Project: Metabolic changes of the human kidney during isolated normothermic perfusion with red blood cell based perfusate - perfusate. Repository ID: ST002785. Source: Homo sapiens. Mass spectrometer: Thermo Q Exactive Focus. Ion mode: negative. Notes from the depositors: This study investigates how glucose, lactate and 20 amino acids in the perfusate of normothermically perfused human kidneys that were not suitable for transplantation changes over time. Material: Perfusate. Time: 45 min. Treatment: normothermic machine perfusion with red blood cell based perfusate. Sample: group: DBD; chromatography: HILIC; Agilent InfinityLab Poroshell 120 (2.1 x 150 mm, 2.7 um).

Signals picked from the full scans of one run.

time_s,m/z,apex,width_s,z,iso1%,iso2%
763,466.909,4.9e4,6,-,-,-
763,254.897,4.0e4,2,-,-,-
763,265.147,3.5e4,5,-,-,-
763,82.003,1.5e5,9,-,-,-
763,224.096,6.3e4,2,-,-,-
763,396.910,5.5e4,6,-,-,-
763,168.050,5.5e4,3,-,-,-
763,254.371,4.5e4,3,-,-,-
763,164.978,1.6e5,24,-,-,-
763,138.019,8.8e4,14,-,-,-
764,376.907,4.9e4,10,-,-,-
764,544.811,3.9e4,8,-,-,-
764,364.960,3.9e4,4,-,-,-
764,511.108,3.7e4,6,-,-,-
764,141.053,8.9e4,3,-,-,-
764,197.014,8.4e4,11,-,-,-
764,98.967,7.5e4,6,-,-,-
764,534.065,3.7e4,3,-,-,-
764,342.895,1.0e5,14,-,-,-
764,152.035,6.8e4,21,-,-,-
764,389.005,5.6e4,3,-,-,-
764,430.849,7.5e4,13,-,-,-
764,428.932,4.9e4,3,-,-,-
765,188.939,2.6e5,21,-,-,-
765,315.254,6.6e4,4,-,-,-
765,336.890,6.3e4,11,-,-,-
765,418.893,5.1e4,9,-,-,-
765,594.855,4.5e4,3,-,-,-
765,272.958,4.1e4,4,-,-,-
765,589.010,3.9e4,3,-,-,-
765,317.976,3.7e4,4,-,-,-
765,364.877,1.3e5,4,-,-,-
765,472.066,8.5e4,4,-,-,-
765,354.924,7.4e4,16,-,-,-
765,177.983,5.7e4,13,-,-,-
765,510.873,4.6e4,4,-,-,-
765,386.942,4.4e4,4,-,-,-
765,182.988,1.9e5,27,-,-,-
765,174.907,5.0e4,5,-,-,-
765,460.903,4.9e4,2,-,-,-
